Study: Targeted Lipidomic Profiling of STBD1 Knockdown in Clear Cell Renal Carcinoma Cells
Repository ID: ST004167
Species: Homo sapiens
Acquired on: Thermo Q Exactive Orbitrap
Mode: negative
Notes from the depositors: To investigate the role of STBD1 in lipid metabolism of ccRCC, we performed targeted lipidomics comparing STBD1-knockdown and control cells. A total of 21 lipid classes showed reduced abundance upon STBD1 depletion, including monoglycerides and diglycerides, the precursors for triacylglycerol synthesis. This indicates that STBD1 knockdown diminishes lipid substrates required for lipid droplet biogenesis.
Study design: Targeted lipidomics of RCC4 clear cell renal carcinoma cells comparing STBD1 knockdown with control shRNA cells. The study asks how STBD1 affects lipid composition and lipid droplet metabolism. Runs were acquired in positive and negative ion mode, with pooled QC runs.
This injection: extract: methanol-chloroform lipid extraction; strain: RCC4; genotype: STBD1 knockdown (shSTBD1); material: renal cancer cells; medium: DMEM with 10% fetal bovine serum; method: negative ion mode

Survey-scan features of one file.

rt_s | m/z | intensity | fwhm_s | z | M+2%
487 | 918.5480 | 1.1e5 | 11 | 1 | -
487 | 361.1634 | 1.1e5 | 8 | - | -
487 | 473.3064 | 8.8e4 | 10 | - | -
487 | 383.3532 | 8.8e4 | 11 | - | -
488 | 311.2019 | 1.5e5 | 42 | - | -
488 | 674.5126 | 1.4e5 | 13 | - | -
488 | 892.4895 | 9.1e4 | 8 | - | -
488 | 823.5494 | 7.2e4 | 10 | - | -
488 | 315.2543 | 6.4e4 | 14 | - | -
488 | 243.1598 | 5.9e4 | 23 | - | -
488 | 257.1757 | 5.8e4 | 23 | - | -
488 | 944.5611 | 5.5e4 | 11 | - | -
490 | 562.2295 | 1.3e5 | 6 | - | -
490 | 242.1759 | 1.3e5 | 16 | - | -
490 | 808.5489 | 1.2e5 | 6 | - | -
490 | 341.2332 | 1.1e5 | 13 | - | -
490 | 421.2268 | 9.5e4 | 10 | - | -
492 | 236.1051 | 1.6e5 | 34 | - | -
492 | 294.1792 | 1.5e5 | 19 | - | -
492 | 787.5497 | 1.3e5 | 11 | - | -
492 | 997.5228 | 1.3e5 | 10 | 1 | -
492 | 834.5692 | 6.1e4 | 13 | - | -
492 | 338.1974 | 5.8e4 | 23 | - | -
492 | 311.2229 | 4.5e4 | 52 | - | -
493 | 1089.5103 | 1.3e5 | 8 | 1 | -
493 | 840.5964 | 9.4e4 | 6 | - | -
493 | 690.5078 | 8.8e4 | 16 | - | -
493 | 285.2072 | 6.2e4 | 39 | - | -
493 | 213.1492 | 4.4e4 | 10 | - | -
495 | 899.5651 | 1.6e5 | 11 | 1 | -
495 | 325.2175 | 1.4e5 | 14 | - | -
495 | 631.3351 | 1.4e5 | 5 | - | -
495 | 954.4920 | 7.1e4 | 10 | - | -
496 | 621.3055 | 1.3e5 | 8 | - | -
496 | 986.6002 | 1.1e5 | 6 | - | -
496 | 201.0764 | 4.4e4 | 6 | - | -
500 | 902.4903 | 9.6e4 | 6 | - | -
500 | 906.5029 | 8.2e4 | 6 | - | -
500 | 776.6186 | 6.6e4 | 6 | - | -
500 | 783.5873 | 5.9e4 | 8 | - | -
500 | 970.4790 | 5.4e4 | 6 | - | -
500 | 1576.0780 | 5.2e4 | 10 | - | -
500 | 271.1915 | 4.9e4 | 42 | - | -
501 | 830.4959 | 1.3e5 | 8 | - | -
501 | 1048.4949 | 8.9e4 | 6 | 1 | -
501 | 890.5238 | 6.3e4 | 6 | - | -
501 | 828.5076 | 5.8e4 | 6 | - | -
501 | 904.4906 | 5.2e4 | 10 | - | -
501 | 295.2280 | 3.9e4 | 31 | - | -
503 | 850.4840 | 9.1e4 | 6 | 1 | -
503 | 241.1809 | 2.7e4 | 8 | - | -
504 | 780.5563 | 5.3e4 | 8 | - | -
506 | 809.5136 | 6.6e4 | 24 | - | -
506 | 1534.1027 | 5.9e4 | 11 | - | -
506 | 883.4929 | 5.8e4 | 13 | - | -
508 | 988.5498 | 6.0e4 | 15 | 1 | -
509 | 662.4765 | 1.7e5 | 10 | - | -
509 | 920.5647 | 1.6e5 | 15 | 1 | -
509 | 778.4840 | 1.4e5 | 6 | - | -
509 | 221.1543 | 1.1e5 | 26 | - | -
509 | 215.1285 | 1.0e5 | 50 | - | -
509 | 534.4892 | 1.0e5 | 7 | - | -
509 | 229.1442 | 9.3e4 | 11 | - | -
509 | 491.3598 | 9.0e4 | 34 | - | -
509 | 367.2643 | 8.1e4 | 11 | - | -
509 | 238.8914 | 6.0e4 | 13 | - | -
509 | 242.9434 | 5.8e4 | 24 | - | -
509 | 932.5183 | 4.9e4 | 18 | - | -
509 | 842.5469 | 4.4e4 | 8 | - | -
511 | 780.4823 | 1.5e5 | 6 | - | -
511 | 862.6253 | 1.2e5 | 6 | - | -
511 | 786.5694 | 9.7e4 | 8 | - | -
511 | 844.4882 | 7.4e4 | 10 | - | -
511 | 261.1343 | 6.4e4 | 63 | - | -
511 | 384.9355 | 5.1e4 | 33 | - | -
512 | 739.5525 | 1.4e5 | 7 | - | -
512 | 824.5434 | 7.5e4 | 11 | - | -
514 | 953.5430 | 9.2e4 | 8 | 1 | -
514 | 361.1634 | 7.3e4 | 33 | - | -
516 | 792.5315 | 1.6e5 | 19 | 1 | 49
516 | 1006.5227 | 1.2e5 | 15 | 1 | -
516 | 742.5388 | 1.0e5 | 16 | - | -
516 | 765.5498 | 7.1e4 | 6 | - | -
516 | 904.6072 | 6.8e4 | 11 | - | -
516 | 854.5207 | 6.0e4 | 21 | 1 | -
516 | 928.5067 | 5.9e4 | 16 | - | -
516 | 341.2333 | 5.5e4 | 19 | - | -
516 | 227.1286 | 4.4e4 | 31 | - | -
516 | 1560.1224 | 4.2e4 | 8 | - | -
516 | 283.2644 | 3.0e4 | 13 | - | -
516 | 378.9185 | 3.0e4 | 27 | - | -
517 | 860.5190 | 1.1e5 | 6 | - | -
517 | 790.5008 | 1.0e5 | 7 | 1 | -
517 | 937.5810 | 9.8e4 | 8 | - | -
517 | 756.4797 | 9.1e4 | 13 | - | -
517 | 876.4997 | 7.5e4 | 24 | 1 | -
517 | 696.4972 | 7.0e4 | 10 | - | -
517 | 697.5008 | 5.6e4 | 8 | - | -
517 | 862.5171 | 4.0e4 | 8 | - | -
517 | 241.1442 | 2.7e4 | 11 | - | -
517 | 264.0302 | 2.3e4 | 11 | - | -
517 | 231.8709 | 1.6e4 | 10 | - | -
519 | 821.5545 | 9.7e4 | 10 | 1 | -
519 | 708.4980 | 7.1e4 | 7 | - | -
519 | 211.0972 | 2.3e4 | 13 | - | -
521 | 806.4963 | 1.6e5 | 8 | 1 | -
521 | 1076.6382 | 1.4e5 | 8 | 1 | -
521 | 1091.5275 | 9.4e4 | 6 | 1 | -
521 | 874.4843 | 7.8e4 | 6 | - | -
521 | 917.5397 | 6.1e4 | 8 | - | -
521 | 945.5261 | 5.6e4 | 10 | - | -
521 | 860.5817 | 5.6e4 | 10 | - | -
521 | 743.5422 | 4.2e4 | 11 | - | -
521 | 886.6183 | 3.8e4 | 7 | - | -
521 | 864.5736 | 3.8e4 | 8 | - | -
521 | 944.4859 | 3.7e4 | 13 | - | -
521 | 213.1493 | 3.2e4 | 15 | - | -
521 | 1586.1324 | 2.8e4 | 13 | - | -
521 | 986.5296 | 2.6e4 | 8 | - | -
521 | 275.8797 | 1.8e4 | 11 | - | -
521 | 229.1806 | 1.6e4 | 6 | - | -
522 | 818.5464 | 1.1e5 | 10 | 1 | 55
522 | 920.6314 | 9.3e4 | 7 | - | -
522 | 886.5333 | 5.5e4 | 8 | - | -
522 | 229.8739 | 5.4e4 | 15 | - | -
522 | 954.5203 | 5.0e4 | 6 | - | -
522 | 943.5541 | 3.9e4 | 10 | - | -
522 | 770.5354 | 3.1e4 | 10 | - | -
522 | 326.2206 | 2.8e4 | 15 | - | -
522 | 1094.5070 | 2.3e4 | 8 | - | -
522 | 306.9379 | 2.2e4 | 13 | - | -
524 | 1032.5383 | 1.1e5 | 11 | 1 | -
524 | 850.4835 | 1.1e5 | 8 | 1 | -
524 | 768.5561 | 6.8e4 | 11 | 1 | -
524 | 918.4719 | 4.9e4 | 13 | - | -
524 | 843.5368 | 4.8e4 | 10 | - | -
524 | 221.8421 | 3.1e4 | 10 | - | -
524 | 225.8968 | 2.6e4 | 15 | - | -
524 | 204.9399 | 2.0e4 | 11 | - | -
524 | 230.9556 | 1.8e4 | 10 | - | -
524 | 784.5492 | 1.6e4 | 8 | - | -
525 | 899.5670 | 1.1e5 | 8 | - | -
525 | 968.4845 | 9.5e4 | 6 | 1 | -
525 | 840.5789 | 5.5e4 | 6 | - | -
525 | 219.8451 | 4.6e4 | 13 | - | -
525 | 239.9491 | 4.4e4 | 15 | - | -
525 | 772.4666 | 3.8e4 | 6 | - | -
527 | 233.1028 | 2.9e4 | 13 | - | -
527 | 210.9493 | 2.9e4 | 13 | - | -
529 | 239.9028 | 7.4e4 | 52 | - | -
530 | 576.1537 | 1.5e5 | 10 | - | -
530 | 862.5967 | 1.4e5 | 13 | 1 | 107
530 | 574.9243 | 1.4e5 | 8 | - | -
530 | 849.5732 | 1.2e5 | 10 | - | -
530 | 814.5947 | 1.1e5 | 11 | - | -
530 | 995.5485 | 6.7e4 | 11 | - | -
532 | 435.4423 | 1.6e5 | 8 | - | -
532 | 1178.1895 | 1.4e5 | 10 | - | -
532 | 269.2121 | 1.3e5 | 11 | - | -
532 | 1179.9917 | 1.1e5 | 10 | - | -
532 | 927.5621 | 1.0e5 | 11 | - | -
532 | 229.1442 | 8.0e4 | 14 | - | -
532 | 243.1599 | 6.0e4 | 65 | - | -
532 | 991.5368 | 5.3e4 | 18 | - | -
532 | 247.1186 | 5.2e4 | 23 | - | -
532 | 213.1128 | 5.0e4 | 16 | - | -
532 | 249.9703 | 4.5e4 | 50 | - | -
534 | 617.5492 | 1.6e5 | 10 | - | -
534 | 882.4878 | 1.2e5 | 13 | - | -
534 | 883.4912 | 1.2e5 | 8 | - | -
534 | 603.5325 | 9.8e4 | 6 | - | -
534 | 582.5097 | 8.0e4 | 8 | - | -
534 | 1069.5522 | 7.8e4 | 19 | - | -
534 | 315.2541 | 5.5e4 | 18 | - | -
534 | 311.2231 | 5.1e4 | 29 | - | -
535 | 760.5500 | 1.6e5 | 18 | - | -
535 | 626.5496 | 1.2e5 | 10 | - | -
535 | 1462.8786 | 1.2e5 | 6 | 1 | -
535 | 601.5357 | 1.2e5 | 8 | - | -
535 | 824.7206 | 1.0e5 | 8 | - | -
535 | 926.5384 | 8.4e4 | 14 | - | -
535 | 911.5821 | 7.9e4 | 11 | - | -
537 | 801.5667 | 1.5e5 | 26 | - | -
537 | 901.5794 | 8.9e4 | 13 | - | -
537 | 824.5809 | 7.9e4 | 6 | - | -
537 | 857.5615 | 7.8e4 | 14 | - | -
538 | 1002.5708 | 1.1e5 | 18 | - | -
538 | 840.5756 | 8.6e4 | 11 | - | -
538 | 804.5368 | 7.8e4 | 7 | - | -
538 | 800.5462 | 7.2e4 | 21 | - | -
538 | 908.5037 | 5.0e4 | 8 | - | -
540 | 1096.6992 | 1.4e5 | 6 | - | -
540 | 981.5693 | 1.2e5 | 7 | - | -
540 | 922.5799 | 1.0e5 | 15 | 1 | -
540 | 990.5665 | 6.4e4 | 13 | - | -
540 | 864.5006 | 4.2e4 | 8 | - | -
540 | 1278.4734 | 3.0e4 | 10 | - | -
540 | 241.1080 | 2.0e4 | 15 | - | -
541 | 1259.7995 | 1.2e5 | 10 | 1 | -
541 | 588.4767 | 1.1e5 | 5 | - | -
